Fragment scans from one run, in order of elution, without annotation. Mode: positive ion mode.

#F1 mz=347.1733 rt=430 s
**LARGE [above 50% of base peak]** 347.1742
**MEDIUM [10-50%]** 131.0028,133.1097,149.0024,156.0352,191.0224,228.0613,244.9460,293.0496,295.1931,310.9878,321.8807,329.1592
**SMALL [below 10%]** 182.0469,202.0096,227.0069,236.8610,321.3391

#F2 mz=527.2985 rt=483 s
**LARGE [above 50% of base peak]** 527.2995
**MEDIUM [10-50%]** 343.1677,399.2028
**SMALL [below 10%]** 162.9135,164.9159,165.9089,178.9088,184.9941,195.0292,211.0542,227.0336,236.9358,241.1013,247.0924,247.1292,249.1297,254.9337,281.1396,282.1674,285.0201,297.1335,297.1609,299.1600,303.1561,340.9209,343.2059,345.1665,345.6853,361.0934,400.1858,401.2056,445.0751,507.1880,509.1872,511.1779,525.2029

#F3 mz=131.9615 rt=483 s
**LARGE [above 50% of base peak]** 121.9663,131.9608
**MEDIUM [10-50%]** 107.9412
**SMALL [below 10%]** 90.9031,99.0256,101.9401,122.9679

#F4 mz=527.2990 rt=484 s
**LARGE [above 50% of base peak]** 527.3002
**MEDIUM [10-50%]** 247.1291,303.1561,325.1621,343.1636,345.1685
**SMALL [below 10%]** 83.0435,161.0964,161.1338,164.9117,209.1574,215.0670,248.1300,269.1082,281.1685,297.1775,299.1595,312.0520,317.2154,326.1646,331.0190,386.7435,399.1912,401.1905,402.1987,441.8102,464.8027,465.2231,466.9248,471.1556,490.4984,507.1948,508.1898,511.1736,511.2886,525.1893

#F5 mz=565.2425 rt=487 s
**LARGE [above 50% of base peak]** 565.2454
**MEDIUM [10-50%]** 296.9456,421.2028,538.2597,547.2215
**SMALL [below 10%]** 117.0684,175.0263,210.1117,211.9815,237.1224,253.0316,254.0750,255.1532,255.3231,261.2245,298.0310,342.2279,364.1757,379.2117,388.1700,403.1572,405.1667,407.2262,420.1747,448.2253,449.1953,450.2045,459.0185,460.1880,474.2297,495.2056,503.0675,507.2290,513.2705,539.2607,550.5254

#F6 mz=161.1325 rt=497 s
**LARGE [above 50% of base peak]** 161.1323
**MEDIUM [10-50%]** 121.9662,124.9479,133.9536
**SMALL [below 10%]** 117.9228,122.9682,123.9428,129.9552,131.9584,132.9602,135.9203,137.9830,141.9581,146.1078,148.9797,149.9521

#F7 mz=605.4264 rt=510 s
**LARGE [above 50% of base peak]** 605.4296
**MEDIUM [10-50%]** 602.3757
**SMALL [below 10%]** 98.9906,145.1170,148.9409,163.1474,170.8908,191.1045,223.1425,233.0090,303.1591,313.2731,347.2325,378.9931,379.0771,387.2510,389.2054,398.8080,456.2180,468.0010,483.1706,486.1031,501.2521,534.2193,540.9177,603.4100

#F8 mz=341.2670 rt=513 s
**LARGE [above 50% of base peak]** 341.2668
**MEDIUM [10-50%]** 151.1164,240.0834,263.2035,300.9200
**SMALL [below 10%]** 131.9727,143.0957,150.9520,191.0967,195.9300,213.1038,214.8856,232.9132,245.0476,272.9401,293.2145,318.8346,319.0135,334.0724,339.6785

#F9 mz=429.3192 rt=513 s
**LARGE [above 50% of base peak]** 429.3182
**MEDIUM [10-50%]** 131.0548
**SMALL [below 10%]** 153.0926,214.0362,262.0917,267.8400,268.9557,297.9093,318.8683,338.2820,343.1175,348.8907,351.0602,367.8731,381.0402,382.2044,385.2723

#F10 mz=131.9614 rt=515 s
**LARGE [above 50% of base peak]** 121.9661
**MEDIUM [10-50%]** 123.9598,131.9623
**SMALL [below 10%]** 103.9594,122.9631

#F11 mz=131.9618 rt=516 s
**LARGE [above 50% of base peak]** 121.9657
**MEDIUM [10-50%]** 123.9666,131.9610
**SMALL [below 10%]** 89.9319,103.9535

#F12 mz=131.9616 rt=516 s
**LARGE [above 50% of base peak]** 121.9661
**MEDIUM [10-50%]** 131.9605
**SMALL [below 10%]** 103.9471,113.9639,120.9926,122.9679,123.9642

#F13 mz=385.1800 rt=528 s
**LARGE [above 50% of base peak]** 367.1687
**MEDIUM [10-50%]** 293.1269,368.1708,369.1693,385.1806
**SMALL [below 10%]** 131.0824,131.9748,144.9823,145.1052,170.0365,170.9955,172.0196,175.0197,182.9912,187.0256,194.9997,221.9876,224.0119,225.0255,225.0440,239.0798,249.0670,260.1572,291.1179,293.0919,294.1371,295.1260,297.0930,299.0845,321.1328,322.1442,323.1222,339.1342,340.1481,342.8578,370.1675

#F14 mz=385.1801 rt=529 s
**LARGE [above 50% of base peak]** 367.1673,369.1650,385.1790
**MEDIUM [10-50%]** 152.9602,168.9790,198.0214,199.0180,293.1402
**SMALL [below 10%]** 112.9919,130.9904,135.9939,145.9747,149.0025,160.9805,173.1348,181.9838,183.0253,200.1513,219.0494,225.0574,231.1330,237.0508,253.0455,266.9938,269.0667,286.0873,295.1260,297.0868,299.1132,311.0978,321.1306,323.1254,336.2594,338.1125,357.1115,370.1628

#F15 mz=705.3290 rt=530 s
**LARGE [above 50% of base peak]** 608.2628
**MEDIUM [10-50%]** 447.2190,475.2126,535.2341,609.2645
**SMALL [below 10%]** 433.1902,448.2291,476.2243,480.2481,503.2162,536.2369,549.2441,607.2411,610.2685

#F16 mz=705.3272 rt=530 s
**LARGE [above 50% of base peak]** 608.2640
**MEDIUM [10-50%]** 609.2643,705.3364
**SMALL [below 10%]** 447.2138,475.2132,476.2192,535.2365,536.2369,549.2549,607.2548,610.2682,701.4556,702.4460

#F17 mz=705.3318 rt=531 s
**LARGE [above 50% of base peak]** 608.2642
**MEDIUM [10-50%]** 535.2344,609.2709
**SMALL [below 10%]** 415.1634,445.1813,475.2229,503.1861,536.2595,548.2428,549.2484,607.2539,610.2743,702.4761,703.4924,705.3342

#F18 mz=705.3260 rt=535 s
**LARGE [above 50% of base peak]** 608.2639
**MEDIUM [10-50%]** 535.2382,609.2673
**SMALL [below 10%]** 447.2128,448.2198,461.2020,475.2115,476.2162,536.2399,549.2444,607.2552,610.2671

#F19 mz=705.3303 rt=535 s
**LARGE [above 50% of base peak]** 608.2648
**MEDIUM [10-50%]** 447.2182,475.2109,476.2118,535.2367,549.2562,609.2710,610.2680
**SMALL [below 10%]** 169.1600,224.1211,345.1552,350.1562,419.1287,419.1987,431.1931,445.1844,459.2238,461.1999,503.1303,504.2005,507.2362,523.1882,533.2208,536.2353,550.2427,581.2761,593.2379,607.2635,607.2949,705.3245

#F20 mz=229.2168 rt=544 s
**LARGE [above 50% of base peak]** 229.2198
**MEDIUM [10-50%]** 85.1054,96.0885,103.0738,104.0823,111.0730,117.0969,123.1109,137.1397,145.1222,147.1140,161.1004,167.9609,169.0726,183.1162,187.9726,198.0802,209.0480,211.2125,227.0645
**SMALL [below 10%]** 111.1257,122.8906,124.9543,146.0606,161.9075,209.1449,219.0116,221.1511

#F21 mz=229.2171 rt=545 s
**LARGE [above 50% of base peak]** 229.2191
**MEDIUM [10-50%]** 79.0561,85.1002,101.0586,103.0750,126.9680,144.0467,167.0762,182.9993
**SMALL [below 10%]** 84.0877,87.0325,89.0588,95.0818,121.9508,123.1214,131.9962,149.1149,184.1222,185.1223,186.1080,187.9636,189.0918,194.1319,195.0256,204.9488,205.9792,219.8621,226.0377,227.2267

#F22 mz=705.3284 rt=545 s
**LARGE [above 50% of base peak]** 608.2634
**MEDIUM [10-50%]** 475.2143,476.2184,535.2385,607.2626,609.2703
**SMALL [below 10%]** 159.0623,169.0491,169.0852,188.0335,234.1164,237.1486,243.0555,251.0665,272.1715,285.1737,307.1439,315.1395,349.1899,403.1304,417.1704,419.2385,432.1642,447.2224,461.1906,472.1741,489.2575,502.9257,506.2563,533.5938,536.2464,538.2394,587.3557,610.2867,681.2543,702.2171

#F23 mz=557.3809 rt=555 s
**LARGE [above 50% of base peak]** 539.3732
**MEDIUM [10-50%]** 93.0699,99.0793,123.9540,133.1027,135.1189,146.1047,161.1284,171.1096,177.9471,185.1353,189.1316,197.1335,231.0883,237.0035,237.1607,247.9388,259.1580,259.2088,263.2142,281.1782,293.1966,356.8202,357.2484,397.0778,419.3395,420.3332,447.2867,447.3346,465.3214,488.2415,537.1345,540.3805,547.9885,555.3750,557.3867

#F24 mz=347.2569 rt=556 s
**LARGE [above 50% of base peak]** 347.2529
**MEDIUM [10-50%]** 300.8681
**SMALL [below 10%]** 144.9758,176.8656,238.8654,267.1242,282.8647,298.8755,301.8654,302.8665,305.8608,318.7887,323.8819,325.7497,344.0026

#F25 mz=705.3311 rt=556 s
**LARGE [above 50% of base peak]** 608.2610
**MEDIUM [10-50%]** 475.2155,535.2320,536.2358,549.2502,607.2565,609.2659,610.2563
**SMALL [below 10%]** 166.9718,224.1243,237.0958,264.1327,269.1707,312.1346,334.1709,363.1688,377.1690,390.2379,405.2126,418.1737,419.1801,446.2003,447.1917,461.2014,464.8250,476.1818,476.2167,476.2462,500.2437,503.2079,504.2195,507.2489,533.2209,547.2310,548.2151,610.3057

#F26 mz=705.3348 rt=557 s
**LARGE [above 50% of base peak]** 608.2595
**MEDIUM [10-50%]** 177.1341,185.1371,189.9876,193.0721,275.9513,289.0011,358.1653,361.1271,364.1539,387.1835,404.2032,432.1832,445.2015,456.1939,475.2213,504.2091,520.2518,521.2892,535.2452,549.2406,551.2962,575.1131,607.2517,608.2048,609.1934,609.2726,618.1324,702.4057,702.5113
**SMALL [below 10%]** 287.0008,377.2813,460.2167,505.1911,509.2455,593.2411

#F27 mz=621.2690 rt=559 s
**LARGE [above 50% of base peak]** 621.2710
**MEDIUM [10-50%]** 433.2016,521.2530,593.2773
**SMALL [below 10%]** 391.1907,405.2085,417.2133,418.1721,431.1882,432.2273,434.2122,445.1966,446.2094,447.2169,448.1922,448.2260,459.1884,459.2242,460.1922,461.2060,463.2466,474.2022,475.2416,503.2347,505.2054,506.2278,519.2318,520.2448,522.2535,533.2170,547.2344,548.2235,549.2462,550.2514,585.1830,594.2829

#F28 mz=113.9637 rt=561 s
**LARGE [above 50% of base peak]** 91.0002
**MEDIUM [10-50%]** 81.9957,86.9942,90.9502,91.9988,94.9886,100.0055,102.0099,104.0091,111.0116
**SMALL [below 10%]** 89.9477,100.9420,103.0072

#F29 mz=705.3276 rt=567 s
**LARGE [above 50% of base peak]** 608.2653
**MEDIUM [10-50%]** 447.2202,475.2127,476.2139,535.2314,609.2667
**SMALL [below 10%]** 196.1009,351.1679,404.1691,433.2100,445.1576,448.2330,449.2251,460.2165,462.2424,474.2055,477.2130,489.2242,503.2066,521.2512,534.2138,536.2534,549.2539,607.2421,610.2743

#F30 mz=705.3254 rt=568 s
**LARGE [above 50% of base peak]** 608.2608
**MEDIUM [10-50%]** 475.2096,476.2139,535.2301,609.2653
**SMALL [below 10%]** 418.1710,431.1857,433.2058,447.2165,448.2082,477.2349,489.2292,503.2089,507.2342,521.2134,521.2571,536.2408,548.2347,549.2496,550.2463,565.2488,607.2588,610.2701

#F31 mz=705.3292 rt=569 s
**LARGE [above 50% of base peak]** 608.2625
**MEDIUM [10-50%]** 447.2139,535.2310,536.2435,549.2499,609.2647
**SMALL [below 10%]** 139.0784,225.8431,251.0759,263.1550,278.7885,362.2050,377.1630,393.2098,437.2470,449.2345,458.1903,461.1920,464.2247,475.2022,476.1949,476.2363,504.2044,505.2339,507.2329,521.2524,550.2662,575.9316,576.2402,607.2553,608.1898,608.3578,608.3818,610.2632,611.2735,622.2395

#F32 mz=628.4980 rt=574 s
**LARGE [above 50% of base peak]** 625.2679,628.5057
**MEDIUM [10-50%]** 133.0862,177.1095,388.1997,391.1682,421.2320,451.2106,452.2150,465.2387,466.2252,467.2439,494.2392,503.2370,521.2493,537.2694,538.2553,547.2377,565.2374,607.4396,608.4329,611.4765,625.4445,626.2742,626.4585
**SMALL [below 10%]** 89.0586,117.0855,119.0898,157.0897,249.1470,265.1614,419.2169,433.2342,450.2376,513.3520,533.3993

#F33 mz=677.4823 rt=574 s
**LARGE [above 50% of base peak]** 677.4800
**MEDIUM [10-50%]** 177.0469,671.4857
**SMALL [below 10%]** 79.0513,133.1004,180.0324,195.1136,197.1321,211.1294,220.9464,221.0105,285.2712,289.0627,305.9926,359.8093,383.2389,407.8116,432.7552,475.7065,530.3745,547.4033,562.1500,567.1248,591.1865,610.4473,625.4210,634.0991,634.4694,660.3920,673.3006,673.6630,675.3792

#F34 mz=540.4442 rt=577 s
**LARGE [above 50% of base peak]** 89.0590,523.4213,540.4471
**MEDIUM [10-50%]** 133.0833,177.1099,197.2265
**SMALL [below 10%]** 85.0936,91.0739,97.0651,113.1354,125.1263,135.0473,167.9715,175.0948,196.1336,218.0893,221.1391,283.1773,286.2877,307.6822,311.1016,317.2556,327.1728,327.2154,330.9066,390.2783,404.8921,423.5137,439.2135,449.3408,476.0299,500.1040,515.7894,524.4291,524.4600,525.4356

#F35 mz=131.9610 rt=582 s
**LARGE [above 50% of base peak]** 121.9659
**MEDIUM [10-50%]** 131.9611
**SMALL [below 10%]** 103.9556

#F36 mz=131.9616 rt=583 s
**LARGE [above 50% of base peak]** 121.9660
**MEDIUM [10-50%]** 123.9651,131.9621
**SMALL [below 10%]** 107.9395

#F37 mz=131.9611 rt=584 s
**LARGE [above 50% of base peak]** 121.9654
**MEDIUM [10-50%]** 131.9616
**SMALL [below 10%]** 89.9661,103.9489

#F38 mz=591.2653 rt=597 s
**LARGE [above 50% of base peak]** 591.2625
**MEDIUM [10-50%]** 487.2523,531.2435
**SMALL [below 10%]** 183.1277,213.1769,223.0935,276.9494,315.0811,316.9865,416.2019,419.2257,429.2041,430.2121,433.2423,444.2257,445.2363,446.2040,447.2114,448.2572,459.2174,461.2473,472.2356,473.2387,474.2370,475.1918,478.2354,488.2194,488.2541,497.3669,503.2645,524.0111,532.2460,563.2631,588.3159,588.4474,589.2337

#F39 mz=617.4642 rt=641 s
**LARGE [above 50% of base peak]** 617.4645
**SMALL [below 10%]** 201.1302,229.0277,249.1880,249.9904,266.0030,272.0933,288.8860,327.9740,352.2272,426.3425,443.0955,495.3553,498.0302,569.1718,575.9911,598.3928,613.1267,613.6470,614.2693,615.2546,615.3559,615.5035

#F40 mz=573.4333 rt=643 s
**LARGE [above 50% of base peak]** 573.4351
**SMALL [below 10%]** 175.1080,214.9601,216.0035,219.2154,223.9399,302.0512,345.2273,358.9210,361.9784,404.8807,406.2334,414.0379,414.2687,417.0754,425.3185,426.3412,437.3308,442.9022,452.1613,463.3675,470.8858,512.7739,523.7137,528.9161,529.4326,530.7007,548.9417,554.2180,558.2468,568.7266,569.4921,570.4523,571.3452,571.4611,571.5017

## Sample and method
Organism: Citrus sinensis
MS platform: maXis 4G
Strain: Valencia orange
Material: leaf
Extract: ethanol
Title: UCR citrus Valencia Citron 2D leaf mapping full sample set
